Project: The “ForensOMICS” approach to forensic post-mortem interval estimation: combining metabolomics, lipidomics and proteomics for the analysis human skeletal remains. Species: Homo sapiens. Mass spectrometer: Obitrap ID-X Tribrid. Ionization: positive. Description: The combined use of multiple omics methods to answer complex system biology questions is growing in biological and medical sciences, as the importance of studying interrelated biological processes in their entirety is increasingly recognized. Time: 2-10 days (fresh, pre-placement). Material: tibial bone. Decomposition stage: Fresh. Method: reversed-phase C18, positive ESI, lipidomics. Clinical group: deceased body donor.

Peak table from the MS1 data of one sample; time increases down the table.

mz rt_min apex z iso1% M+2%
948.7224 12.74 1.2e7 1 59 18
908.7902 12.74 1.2e7 - - -
482.4075 12.74 1.2e7 1 27 -
556.4441 12.74 1.2e7 1 23 -
872.7726 12.74 1.1e7 1 61 -
1168.8541 12.74 1.1e7 1 69 -
512.4180 12.74 1.1e7 1 27 -
816.6436 12.74 1.0e7 1 40 17
905.7643 12.74 9.9e6 - - -
857.6015 12.74 9.6e6 2 91 -
860.6692 12.74 9.6e6 1 56 16
702.5390 12.74 9.2e6 1 42 -
600.4706 12.74 9.1e6 1 39 -
822.7564 12.74 8.9e6 1 57 -
880.7591 12.74 8.6e6 - - -
964.7172 12.74 8.4e6 1 47 -
879.7469 12.74 8.1e6 - - -
1052.7702 12.74 8.0e6 1 54 20
1096.7964 12.74 7.9e6 1 63 -
1008.7441 12.74 7.8e6 1 56 -
772.6170 12.74 7.7e6 1 45 -
879.6147 12.74 7.6e6 - - -
820.7412 12.74 7.6e6 - - -
644.4969 12.74 7.5e6 1 33 -
876.6644 12.74 7.4e6 1 44 -
800.0616 12.74 7.3e6 1 17 -
1140.8230 12.74 7.1e6 1 61 -
746.5654 12.74 7.0e6 - - -
832.6383 12.74 6.6e6 1 43 -
920.6906 12.74 6.6e6 1 49 -
931.7805 12.74 6.5e6 - - -
728.5912 12.74 6.5e6 1 46 -
468.3916 12.74 6.4e6 1 30 -
684.5647 12.74 6.2e6 1 25 -
1184.8493 12.74 5.8e6 1 63 27
688.5232 12.74 5.8e6 - - -
788.6119 12.74 5.8e6 1 42 -
438.3809 12.74 5.7e6 1 21 -
836.5915 12.74 5.7e6 - - -
898.7873 12.74 5.3e6 1 62 -
756.5368 12.74 5.0e6 - - -
744.5861 12.74 5.0e6 1 36 -
901.6282 12.74 5.0e6 2 95 -
843.5860 12.74 4.6e6 2 123 -
766.6577 12.74 4.4e6 - - -
540.4493 12.74 4.3e6 1 35 -
732.5497 12.74 4.1e6 - - -
549.9193 12.78 5.0e6 - - -
930.8491 12.84 2.2e7 1 70 22
874.7867 12.89 2.3e7 - - -
906.7753 12.89 1.5e7 - - -
835.5871 12.89 1.3e7 2 82 -
848.7710 12.89 1.2e7 1 65 -
900.8020 12.89 1.1e7 - - -
932.7911 12.89 1.1e7 - - -
1124.8260 12.89 8.5e6 1 46 22
1036.7729 12.89 8.4e6 1 63 22
1168.8519 12.89 7.9e6 1 56 -
1080.7998 12.89 7.9e6 1 66 17
948.7202 12.89 7.3e6 - - -
992.7471 12.89 6.5e6 1 69 -
814.5779 12.89 6.0e6 1 9 -
816.6420 12.89 6.0e6 1 45 -
846.7558 12.89 5.1e6 - - -
702.5378 12.89 5.1e6 1 43 -
1184.8475 12.89 5.0e6 1 64 -
901.6269 12.89 5.0e6 2 82 -
1096.7942 12.89 5.0e6 1 53 -
512.4172 12.89 5.0e6 1 23 -
1008.7421 12.89 4.9e6 1 65 -
858.6042 12.89 4.5e6 - - -
822.7545 12.89 4.5e6 1 37 -
843.5848 12.89 4.5e6 2 111 -
964.7159 12.89 4.5e6 1 70 -
920.6888 12.89 4.5e6 - - -
865.5977 12.89 4.3e6 - - -
1052.7687 12.89 4.3e6 1 67 24
468.3908 12.89 4.3e6 - - -
1140.8206 12.89 4.1e6 1 87 -
876.8030 12.90 6.4e8 1 60 21
902.8185 12.90 3.9e8 1 61 29
850.7871 12.90 1.5e8 1 57 19
881.7584 12.90 1.7e7 1 66 23
855.7430 12.90 4.2e6 1 61 20
934.8056 12.91 6.8e6 - - -
928.8338 12.92 1.3e7 1 77 -
874.7877 12.96 1.8e7 1 63 -
848.7716 12.96 1.2e7 - - -
900.8033 12.96 9.4e6 1 65 -
933.7955 12.96 6.4e6 - - -
872.7719 12.96 5.4e6 - - -
874.7870 13.01 3.4e7 1 59 -
906.7764 13.01 2.7e7 1 66 57
932.7923 13.01 2.4e7 1 63 -
848.7713 13.01 2.2e7 1 51 -
769.5489 13.01 1.9e7 2 87 -
748.0374 13.01 1.9e7 2 48 -
791.5618 13.01 1.8e7 2 92 -
904.7614 13.01 1.6e7 1 72 -
900.8030 13.01 1.6e7 1 69 -
711.5072 13.01 1.6e7 2 78 -
813.5750 13.01 1.6e7 2 74 -
733.5203 13.01 1.4e7 1 33 -
526.4332 13.01 1.4e7 1 34 -
570.4592 13.01 1.4e7 1 26 -
992.7474 13.01 1.4e7 1 52 21
835.5879 13.01 1.3e7 2 83 -
1080.8003 13.01 1.3e7 1 59 23
1168.8524 13.01 1.2e7 1 62 24
1036.7739 13.01 1.2e7 1 58 19
614.4855 13.01 1.2e7 1 33 -
890.7807 13.01 1.2e7 1 63 -
904.6949 13.01 1.2e7 1 51 17
948.7212 13.01 1.1e7 1 65 15
1124.8265 13.01 1.1e7 1 71 24
755.5332 13.01 1.1e7 2 99 -
777.5464 13.01 1.1e7 2 87 -
658.5121 13.01 1.1e7 1 37 -
872.7715 13.01 1.1e7 1 53 -
846.7559 13.01 1.0e7 1 55 -
930.7772 13.01 1.0e7 1 59 -
860.6685 13.01 1.0e7 1 47 20
857.6009 13.01 9.6e6 2 84 -
482.4072 13.01 9.3e6 1 31 -
916.7971 13.01 9.0e6 1 60 -
878.7453 13.01 8.9e6 1 78 -
880.7584 13.01 8.8e6 - - -
702.5383 13.01 8.4e6 1 29 -
879.6139 13.01 8.2e6 2 79 -
816.6425 13.01 8.1e6 1 46 15
888.7659 13.01 8.1e6 1 66 -
556.4435 13.01 8.0e6 1 35 -
799.5594 13.01 7.8e6 2 87 -
600.4699 13.01 7.8e6 1 29 -
920.6895 13.01 7.7e6 1 47 -
1096.7950 13.01 7.7e6 1 65 24
964.7161 13.01 7.4e6 1 48 16
512.4175 13.01 7.4e6 1 31 -
922.7709 13.01 7.3e6 1 57 -
820.7405 13.01 7.1e6 1 57 -
1008.7427 13.01 7.0e6 1 63 -
1052.7687 13.01 6.9e6 1 68 26
772.6165 13.01 6.7e6 1 54 -
918.8115 13.01 6.5e6 1 56 -
746.5647 13.01 6.5e6 - - -
876.6641 13.01 6.4e6 1 58 -
832.6374 13.01 6.4e6 1 43 -
948.7867 13.01 6.3e6 1 53 -
1140.8210 13.01 6.2e6 1 68 -
644.4963 13.01 6.1e6 1 25 -
728.5906 13.01 6.0e6 1 47 -
468.3912 13.01 5.9e6 1 23 -
1184.8478 13.01 5.7e6 1 73 24
822.7553 13.01 5.4e6 1 66 -
821.5723 13.01 5.3e6 2 96 -
950.8023 13.01 5.1e6 1 61 -
688.5226 13.01 4.9e6 1 18 -
914.7820 13.01 4.8e6 1 71 -
920.7549 13.01 4.8e6 1 79 -
788.6113 13.01 4.8e6 1 54 -
864.7650 13.01 4.7e6 - - -
766.6566 13.01 4.6e6 1 43 -
901.6272 13.01 4.6e6 2 106 -
924.7868 13.01 4.6e6 1 69 -
923.6403 13.01 4.5e6 2 80 -
843.5853 13.01 4.5e6 2 104 -
684.5641 13.01 4.5e6 1 49 -
792.6725 13.01 4.5e6 1 47 -
898.7861 13.01 4.2e6 1 64 -
890.8188 13.12 2.3e7 1 64 26
916.8346 13.12 6.2e6 1 72 -
918.8482 13.12 5.8e6 1 68 17
864.8029 13.13 9.5e6 1 68 23
876.8025 13.22 2.7e7 1 57 -
902.8183 13.22 1.7e7 1 68 -
874.7872 13.22 1.2e7 1 55 -
906.7761 13.22 7.6e6 1 75 -
848.7709 13.22 6.9e6 1 55 -
932.7923 13.22 6.7e6 1 56 -
850.7858 13.22 6.1e6 1 61 16
900.8028 13.22 5.8e6 1 64 -
904.7611 13.22 4.5e6 1 65 -
934.8062 13.22 4.3e6 - - -
876.8024 13.27 1.7e7 1 60 -
902.8182 13.27 1.1e7 1 61 -
874.7869 13.27 7.1e6 1 56 -
850.7857 13.27 4.5e6 - - -
876.8029 13.31 4.9e7 1 58 -
902.8186 13.31 3.2e7 1 75 -
874.7873 13.31 2.0e7 1 64 -
906.7769 13.31 1.4e7 1 62 -
526.4332 13.31 1.3e7 1 27 -
570.4591 13.31 1.2e7 1 24 -
835.5882 13.31 1.2e7 2 70 -
932.7929 13.31 1.2e7 1 55 -
850.7863 13.31 1.1e7 1 59 -
756.0350 13.31 1.1e7 1 13 -
848.7712 13.31 1.1e7 1 74 -
1080.8004 13.31 1.0e7 1 58 15
1036.7743 13.31 1.0e7 1 64 20
